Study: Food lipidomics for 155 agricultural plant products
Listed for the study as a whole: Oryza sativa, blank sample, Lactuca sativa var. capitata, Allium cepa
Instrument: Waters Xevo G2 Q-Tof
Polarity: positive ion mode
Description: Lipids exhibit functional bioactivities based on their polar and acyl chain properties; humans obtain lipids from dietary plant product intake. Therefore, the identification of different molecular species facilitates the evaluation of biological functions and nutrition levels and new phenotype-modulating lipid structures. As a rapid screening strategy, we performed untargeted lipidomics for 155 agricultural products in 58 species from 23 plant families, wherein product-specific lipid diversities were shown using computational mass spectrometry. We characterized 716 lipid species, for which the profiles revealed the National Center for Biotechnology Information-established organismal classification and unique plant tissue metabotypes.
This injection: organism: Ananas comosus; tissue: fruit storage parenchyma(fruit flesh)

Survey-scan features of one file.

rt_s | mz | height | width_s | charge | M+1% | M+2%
742 | 279.155 | 4.7e2 | 2 | - | - | -
742 | 118.088 | 2.9e2 | 3 | - | - | -
742 | 241.202 | 4.4e2 | 2 | - | - | -
742 | 251.189 | 2.9e2 | 4 | - | - | -
743 | 151.123 | 3.1e2 | 3 | - | - | -
743 | 971.941 | 6.0e2 | 2 | - | - | -
743 | 129.106 | 3.6e2 | 3 | - | - | -
743 | 114.095 | 3.0e2 | 3 | - | - | -
743 | 149.019 | 4.3e2 | 2 | - | - | -
743 | 190.958 | 7.3e2 | 3 | - | - | -
744 | 171.150 | 8.9e2 | 8 | - | - | -
744 | 125.102 | 6.4e2 | 1 | - | - | -
744 | 170.135 | 9.6e2 | 1 | - | - | -
745 | 167.037 | 3.6e2 | 3 | - | - | -
745 | 450.360 | 3.0e2 | 3 | - | - | -
745 | 199.169 | 7.4e2 | 1 | - | - | -
745 | 169.138 | 6.8e2 | 3 | - | - | -
745 | 155.125 | 4.3e2 | 1 | - | - | -
745 | 981.273 | 3.8e2 | 2 | - | - | -
745 | 149.027 | 9.5e2 | 6 | - | - | -
745 | 125.108 | 6.9e2 | 1 | - | - | -
745 | 301.215 | 4.7e2 | 3 | - | - | -
745 | 156.117 | 3.4e2 | 2 | - | - | -
746 | 207.165 | 3.6e2 | 2 | - | - | -
746 | 392.287 | 5.3e2 | 1 | - | - | -
746 | 338.338 | 4.3e2 | 2 | - | - | -
746 | 197.160 | 3.5e2 | 2 | - | - | -
746 | 198.164 | 6.7e2 | 2 | - | - | -
746 | 111.091 | 6.5e2 | 3 | - | - | -
746 | 980.763 | 4.0e2 | 2 | - | - | -
746 | 167.033 | 2.7e2 | 2 | - | - | -
746 | 209.083 | 2.7e2 | 1 | - | - | -
746 | 188.962 | 6.9e2 | 5 | - | - | -
747 | 279.160 | 4.4e2 | 1 | - | - | -
747 | 129.105 | 6.2e2 | 2 | - | - | -
747 | 225.147 | 4.1e2 | 2 | - | - | -
747 | 151.125 | 3.6e2 | 2 | - | - | -
748 | 171.144 | 3.6e2 | 2 | - | - | -
748 | 301.219 | 4.5e2 | 2 | - | - | -
748 | 169.135 | 9.6e2 | 5 | - | - | -
748 | 392.285 | 4.6e2 | 5 | - | - | -
748 | 167.039 | 3.9e2 | 4 | - | - | -
749 | 338.340 | 4.4e2 | 2 | - | - | -
749 | 263.200 | 3.0e2 | 1 | - | - | -
750 | 149.934 | 1.0e3 | 15 | - | - | -
750 | 114.093 | 5.1e2 | 2 | - | - | -
750 | 279.161 | 4.2e2 | 2 | - | - | -
750 | 156.110 | 5.8e2 | 2 | - | - | -
751 | 155.116 | 4.0e2 | 2 | - | - | -
751 | 125.108 | 3.6e2 | 2 | - | - | -
751 | 283.171 | 3.5e2 | 2 | - | - | -
751 | 301.215 | 6.2e2 | 4 | - | - | -
752 | 188.957 | 6.5e2 | 3 | - | - | -
752 | 279.093 | 3.8e2 | 3 | - | - | -
753 | 169.134 | 9.9e2 | 6 | - | - | -
753 | 167.034 | 3.6e2 | 3 | - | - | -
753 | 207.159 | 3.9e2 | 4 | - | - | -
754 | 129.105 | 6.7e2 | 3 | - | - | -
754 | 1283.193 | 5.3e2 | 1 | - | - | -
754 | 427.383 | 4.6e2 | 6 | - | - | -
754 | 125.107 | 4.1e2 | 1 | - | - | -
754 | 156.132 | 4.4e2 | 2 | - | - | -
754 | 301.219 | 4.3e2 | 6 | - | - | -
754 | 207.164 | 4.2e2 | 2 | - | - | -
754 | 716.516 | 3.1e2 | 1 | - | - | -
754 | 118.087 | 4.6e2 | 3 | - | - | -
755 | 149.024 | 1.0e3 | 4 | - | - | -
755 | 392.290 | 4.6e2 | 4 | - | - | -
755 | 183.148 | 4.0e2 | 4 | - | - | -
755 | 167.038 | 4.2e2 | 2 | - | - | -
755 | 688.488 | 3.4e2 | 4 | - | - | -
755 | 716.527 | 3.3e2 | 2 | - | - | -
756 | 114.091 | 3.5e2 | 2 | - | - | -
756 | 195.126 | 5.4e2 | 2 | - | - | -
756 | 151.125 | 4.9e2 | 1 | - | - | -
756 | 125.108 | 3.3e2 | 1 | - | - | -
756 | 155.117 | 3.4e2 | 3 | - | - | -
757 | 279.158 | 4.9e2 | 2 | - | - | -
757 | 183.153 | 2.8e2 | 3 | - | - | -
758 | 149.027 | 7.8e2 | 6 | - | - | -
758 | 199.168 | 2.7e2 | 4 | - | - | -
760 | 692.521 | 3.5e2 | 2 | - | - | -
761 | 155.122 | 3.4e2 | 3 | - | - | -
761 | 157.136 | 3.3e2 | 1 | - | - | -
761 | 427.380 | 4.8e2 | 1 | - | - | -
762 | 718.533 | 3.7e2 | 3 | - | - | -
762 | 137.108 | 3.0e2 | 2 | - | - | -
762 | 392.291 | 3.4e2 | 5 | - | - | -
762 | 125.111 | 3.8e2 | 2 | - | - | -
762 | 207.159 | 4.2e2 | 2 | - | - | -
763 | 129.107 | 6.8e2 | 2 | - | - | -
763 | 170.134 | 9.9e2 | 2 | 1 | 19 | -
763 | 156.143 | 2.7e2 | 2 | - | - | -
763 | 183.146 | 5.1e2 | 2 | - | - | -
763 | 171.153 | 4.0e2 | 6 | - | - | -
764 | 149.023 | 7.8e2 | 2 | - | - | -
764 | 689.489 | 4.4e2 | 1 | 1 | 63 | -
764 | 183.152 | 3.8e2 | 3 | - | - | -
764 | 129.069 | 3.1e2 | 2 | - | - | -
764 | 279.163 | 4.4e2 | 2 | - | - | -
